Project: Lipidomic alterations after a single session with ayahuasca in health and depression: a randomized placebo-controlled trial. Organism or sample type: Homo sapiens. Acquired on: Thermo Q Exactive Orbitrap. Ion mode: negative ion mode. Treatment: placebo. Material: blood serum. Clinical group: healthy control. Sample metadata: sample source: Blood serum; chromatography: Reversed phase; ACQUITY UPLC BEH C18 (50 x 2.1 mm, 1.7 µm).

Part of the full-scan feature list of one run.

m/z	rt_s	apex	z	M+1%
495.442	485	1.0e5	-	-
165.041	485	8.8e4	-	-
141.011	486	2.5e5	-	-
239.129	486	1.3e5	-	-
141.062	486	1.2e5	-	-
157.006	486	1.2e5	-	-
154.998	486	9.0e4	-	-
465.580	487	2.2e5	-	-
112.002	487	1.1e5	-	-
466.344	488	2.8e5	-	-
660.554	488	2.3e5	-	-
789.613	488	1.9e5	-	-
300.081	488	1.9e5	-	-
463.293	488	1.5e5	-	-
621.208	488	1.5e5	-	-
285.026	488	1.4e5	-	-
159.979	488	1.1e5	-	-
347.171	488	9.2e4	-	-
302.999	488	8.8e4	-	-
396.984	488	8.2e4	-	-
299.186	488	1.3e5	-	-
213.113	488	1.1e5	-	-
538.999	488	1.1e5	-	-
180.067	489	2.5e5	-	-
466.433	489	1.3e5	-	-
255.949	489	1.2e5	-	-
241.145	489	1.1e5	-	-
543.320	489	1.0e5	-	-
549.259	489	1.0e5	-	-
449.099	489	9.8e4	-	-
371.208	489	9.4e4	-	-
141.011	490	2.9e5	-	-
248.080	490	1.5e5	-	-
111.020	490	9.3e4	-	-
216.992	490	2.5e5	-	-
228.045	490	2.0e5	-	-
598.220	490	1.3e5	-	-
201.077	490	1.3e5	-	-
375.894	490	1.2e5	-	-
845.611	491	4.5e5	-	-
276.943	491	1.6e5	-	-
472.286	491	1.3e5	-	-
127.040	491	1.3e5	-	-
298.247	491	1.1e5	-	-
173.045	491	9.9e4	-	-
687.572	492	3.1e5	-	-
411.348	492	1.5e5	-	-
140.972	492	1.5e5	-	-
299.150	492	1.4e5	-	-
466.265	492	1.3e5	-	-
301.130	492	1.2e5	-	-
375.203	492	9.9e4	-	-
465.430	493	4.5e5	-	-
843.594	493	3.9e5	-	-
203.029	493	1.4e5	-	-
415.233	493	1.2e5	-	-
599.216	493	1.2e5	-	-
817.579	493	1.1e5	-	-
323.220	493	1.1e5	-	-
147.963	493	9.8e4	-	-
857.518	493	2.8e5	1	58
280.236	493	1.7e5	-	-
243.124	493	1.5e5	-	-
159.102	493	1.1e5	-	-
255.961	493	1.0e5	-	-
118.970	494	2.0e5	-	-
259.155	494	1.4e5	-	-
418.913	494	1.4e5	-	-
264.946	494	1.2e5	-	-
159.979	494	1.2e5	-	-
127.076	494	8.1e4	-	-
141.023	495	2.5e5	-	-
239.129	495	1.3e5	-	-
363.042	495	1.1e5	-	-
315.181	495	9.9e4	-	-
566.270	495	8.2e4	-	-
833.519	496	4.0e5	-	-
465.042	496	3.5e5	-	-
243.160	496	1.5e5	-	-
122.033	496	1.3e5	-	-
225.113	496	1.2e5	-	-
259.119	496	1.1e5	-	-
137.027	496	3.9e5	-	-
485.213	496	1.5e5	-	-
345.156	496	1.3e5	-	-
287.911	496	1.3e5	-	-
437.025	496	1.3e5	-	-
217.108	496	1.1e5	-	-
145.087	496	9.4e4	-	-
816.575	497	2.5e5	-	-
209.934	497	1.3e5	-	-
474.853	497	1.1e5	-	-
453.394	498	1.6e5	-	-
327.254	498	1.6e5	-	-
537.487	498	1.5e5	-	-
158.989	498	1.4e5	-	-
365.032	498	1.4e5	-	-
343.176	498	1.4e5	-	-
543.321	498	1.2e5	-	-
141.011	498	3.3e5	-	-
267.233	498	2.4e5	-	-
597.218	498	2.3e5	-	-
202.029	498	2.2e5	-	-
248.080	498	1.6e5	-	-
257.140	498	1.6e5	-	-
246.994	498	9.7e4	-	-
463.329	499	1.7e5	-	-
315.145	499	1.6e5	-	-
487.210	499	1.5e5	-	-
289.129	499	1.2e5	-	-
317.197	499	1.1e5	-	-
697.326	499	1.0e5	-	-
203.991	499	1.0e5	-	-
255.949	499	9.8e4	-	-
433.209	499	9.7e4	-	-
492.247	500	2.7e5	-	-
509.350	500	2.1e5	-	-
359.171	500	1.8e5	-	-
257.240	500	1.7e5	-	-
127.997	500	1.7e5	-	-
229.108	500	1.6e5	-	-
731.477	500	1.5e5	-	-
793.568	500	1.3e5	-	-
224.993	500	1.2e5	-	-
302.999	500	1.2e5	-	-
163.040	500	1.0e5	-	-
178.095	500	9.4e4	-	-
381.338	501	2.8e5	-	-
157.051	501	1.5e5	-	-
116.080	501	1.2e5	-	-
517.302	501	1.2e5	-	-
407.187	501	1.2e5	-	-
413.221	501	1.1e5	-	-
149.009	501	1.1e5	-	-
301.011	501	9.9e4	-	-
188.035	501	8.3e4	-	-
535.472	501	1.7e5	-	-
625.287	501	1.6e5	-	-
168.030	501	1.3e5	-	-
241.145	501	1.2e5	-	-
117.072	501	9.7e4	-	-
484.313	502	1.5e5	-	-
442.979	502	1.1e5	-	-
171.066	502	1.0e5	-	-
431.227	503	1.4e5	-	-
624.235	503	1.3e5	-	-
687.540	503	1.2e5	-	-
183.005	503	1.1e5	-	-
137.027	504	3.7e5	-	-
565.268	504	3.2e5	-	-
408.287	504	2.0e5	-	-
213.015	504	1.6e5	-	-
285.207	504	1.6e5	-	-
227.129	504	1.6e5	-	-
663.529	504	1.5e5	-	-
763.588	504	1.5e5	-	-
173.045	504	1.1e5	-	-
466.337	505	3.5e5	-	-
465.244	505	2.2e5	-	-
547.295	505	2.2e5	-	-
336.910	505	2.1e5	-	-
285.026	505	1.5e5	-	-
216.917	505	1.3e5	-	-
186.114	505	1.2e5	-	-
441.019	505	1.2e5	-	-
375.203	505	1.1e5	-	-
509.357	506	2.6e5	-	-
140.972	506	1.8e5	-	-
132.923	506	1.4e5	-	-
390.295	506	1.1e5	-	-
387.329	506	1.0e5	-	-
245.997	506	1.5e5	-	-
448.997	506	1.2e5	-	-
224.023	507	1.8e5	-	-
855.592	507	1.7e5	-	-
403.197	507	1.6e5	-	-
279.039	507	1.3e5	-	-
363.202	507	1.3e5	-	-
175.097	507	1.1e5	-	-
202.030	508	3.2e5	-	-
504.217	508	2.8e5	-	-
793.567	508	2.1e5	-	-
101.061	508	2.0e5	-	-
485.214	508	1.8e5	-	-
243.160	508	1.5e5	-	-
346.878	508	1.3e5	-	-
311.295	509	4.4e5	-	-
297.280	509	3.0e5	-	-
365.032	509	2.5e5	-	-
300.263	509	1.7e5	-	-
203.029	509	1.7e5	-	-
357.192	509	1.7e5	-	-
330.893	509	1.7e5	-	-
141.061	509	1.6e5	-	-
173.118	509	1.5e5	-	-
113.061	509	1.3e5	-	-
217.014	509	3.0e5	-	-
369.301	509	2.2e5	-	-
387.203	509	1.9e5	-	-
465.234	509	1.7e5	-	-
509.334	509	1.5e5	-	-
522.239	510	2.6e5	-	-
125.043	510	2.2e5	-	-
283.192	510	1.6e5	-	-
264.946	510	1.4e5	-	-
685.600	510	1.4e5	-	-
389.182	510	1.2e5	-	-
447.334	510	1.1e5	-	-
213.016	510	9.9e4	-	-
200.174	511	1.9e5	-	-
234.158	511	1.8e5	-	-
299.150	511	1.8e5	-	-
660.554	511	1.8e5	-	-
624.235	511	1.4e5	-	-
343.176	511	1.3e5	-	-
141.092	511	1.3e5	-	-
565.379	511	1.3e5	-	-
287.045	511	1.2e5	-	-
141.011	511	2.7e5	-	-
329.161	511	1.8e5	-	-
415.198	511	1.6e5	-	-
127.040	511	1.2e5	-	-
663.319	512	2.0e5	-	-
239.129	512	1.7e5	-	-
331.140	512	1.5e5	-	-
306.027	512	1.4e5	-	-
418.326	512	1.2e5	-	-
223.028	512	1.1e5	-	-
282.252	513	1.9e5	-	-
415.233	513	1.9e5	-	-
641.261	513	1.8e5	-	-
434.933	513	1.7e5	-	-
551.343	513	1.5e5	-	-
276.943	513	1.5e5	-	-
396.983	513	1.5e5	-	-
375.166	513	1.3e5	-	-
360.017	513	1.3e5	-	-
389.218	514	1.2e5	-	-
465.031	514	3.0e5	-	-
647.511	514	2.3e5	-	-
663.529	514	2.1e5	-	-
466.577	514	1.9e5	-	-
173.045	514	1.2e5	-	-
227.092	514	1.2e5	-	-
241.181	514	1.1e5	-	-
221.067	514	1.0e5	-	-
391.305	515	3.9e5	-	-
359.171	515	2.1e5	-	-
285.207	515	1.7e5	-	-
122.033	515	1.2e5	-	-
423.384	516	3.7e5	-	-
209.004	516	2.0e5	-	-
211.134	516	1.8e5	-	-
127.997	516	1.5e5	-	-
162.020	516	1.0e5	-	-
217.013	516	2.9e5	-	-
112.983	516	1.3e5	-	-
186.114	516	1.1e5	-	-
137.027	517	4.0e5	-	-
248.080	517	2.2e5	-	-
731.477	517	2.2e5	-	-
545.228	517	1.5e5	-	-
408.286	517	1.4e5	-	-
453.394	517	1.3e5	-	-
320.997	517	1.3e5	-	-
659.550	518	4.2e5	-	-
327.254	518	1.4e5	-	-
211.098	518	9.7e4	-	-
412.896	519	2.4e5	-	-
255.949	519	9.5e4	-	-
543.321	519	2.1e5	-	-
271.228	519	1.8e5	-	-
241.145	519	1.5e5	-	-
216.004	519	1.4e5	-	-
257.103	519	1.1e5	-	-
414.887	520	2.5e5	-	-
234.976	520	2.1e5	-	-
203.991	520	1.9e5	-	-
392.905	520	1.7e5	-	-
199.134	520	1.7e5	-	-
694.248	520	1.5e5	-	-
116.080	520	1.4e5	-	-
835.535	521	3.6e5	1	65
621.208	521	2.0e5	-	-
448.998	521	1.0e5	-	-
691.561	522	3.1e5	-	-
407.265	522	2.9e5	-	-
242.176	522	2.7e5	-	-
542.300	522	2.6e5	-	-
319.034	522	2.0e5	-	-
793.568	522	1.9e5	-	-
134.865	522	1.4e5	-	-
257.140	522	1.4e5	-	-
732.482	522	1.3e5	-	-
225.113	522	1.1e5	-	-
387.026	522	3.6e5	-	-
487.290	522	3.2e5	-	-
621.261	522	1.7e5	-	-
561.326	522	1.5e5	-	-
283.192	522	1.5e5	-	-
341.196	522	1.2e5	-	-
465.361	523	4.0e5	-	-
521.277	523	4.0e5	-	-
545.284	523	3.3e5	-	-
715.287	523	2.5e5	-	-
199.098	523	2.3e5	-	-
156.981	523	2.3e5	-	-
270.252	523	2.2e5	-	-
517.280	523	1.9e5	-	-
294.179	523	1.5e5	-	-
229.108	523	1.5e5	-	-
531.285	524	4.3e5	-	-
216.992	524	3.4e5	-	-
641.261	524	3.2e5	-	-
840.576	524	2.6e5	-	-
187.098	524	2.3e5	-	-
203.029	524	2.1e5	-	-
446.260	524	2.0e5	-	-
403.233	524	1.9e5	-	-
509.334	524	1.8e5	-	-
689.363	524	1.7e5	-	-
698.330	524	1.6e5	-	-
633.494	524	1.6e5	-	-
637.305	524	1.3e5	-	-
159.979	524	1.0e5	-	-
325.311	524	3.8e5	-	-
548.314	524	2.9e5	-	-
463.293	524	2.5e5	-	-
301.165	524	1.6e5	-	-
257.240	524	1.6e5	-	-
306.027	524	1.5e5	-	-
285.207	524	1.5e5	-	-
333.155	524	1.3e5	-	-
303.145	524	1.0e5	-	-
372.304	525	3.9e5	-	-
417.341	525	3.5e5	-	-
304.964	525	2.5e5	-	-
241.181	525	1.2e5	-	-
141.011	526	3.1e5	-	-
285.271	526	2.6e5	-	-
228.045	526	2.3e5	-	-
681.302	526	2.0e5	-	-
390.296	526	1.3e5	-	-
509.353	527	4.1e5	1	40
693.247	527	3.5e5	-	-
515.281	527	2.9e5	-	-
329.161	527	1.9e5	-	-
141.061	527	1.8e5	-	-
449.099	527	1.6e5	-	-
345.228	527	1.5e5	-	-
330.893	527	1.5e5	-	-
141.023	527	3.3e5	-	-
580.339	527	2.9e5	-	-
257.103	527	2.4e5	-	-
180.067	527	2.3e5	-	-
485.214	527	2.2e5	-	-
671.296	527	1.7e5	-	-
411.348	527	1.6e5	-	-
396.983	528	2.1e5	-	-
441.018	528	1.8e5	-	-
466.043	528	1.8e5	-	-
127.040	528	1.7e5	-	-
224.023	528	1.6e5	-	-
225.113	528	1.5e5	-	-
255.223	528	1.1e5	-	-
331.176	529	1.8e5	-	-
216.917	529	1.8e5	-	-
331.140	529	1.6e5	-	-
227.129	529	1.6e5	-	-
140.972	529	1.6e5	-	-
217.014	529	3.4e5	-	-
846.620	529	3.3e5	-	-
273.134	529	2.1e5	-	-
457.999	529	1.8e5	-	-
336.964	529	1.7e5	-	-
259.155	529	1.7e5	-	-
245.103	529	1.5e5	-	-
162.020	529	1.3e5	-	-
387.272	529	9.4e4	-	-
137.027	530	4.3e5	-	-
356.965	530	2.2e5	-	-
314.980	530	2.1e5	-	-
431.227	530	1.7e5	-	-
173.082	530	1.5e5	-	-
448.998	530	1.4e5	-	-
279.039	530	1.3e5	-	-
487.210	531	2.0e5	-	-
663.531	531	1.9e5	-	-
327.254	531	1.7e5	-	-
571.315	531	1.3e5	-	-
717.462	532	2.2e5	-	-
529.269	532	1.7e5	-	-
229.108	532	1.5e5	-	-
443.228	532	1.4e5	-	-
463.293	532	1.3e5	-	-
563.275	532	3.3e5	-	-
224.993	532	2.0e5	-	-
221.999	532	1.5e5	-	-
671.296	533	1.8e5	-	-
448.292	533	1.7e5	-	-
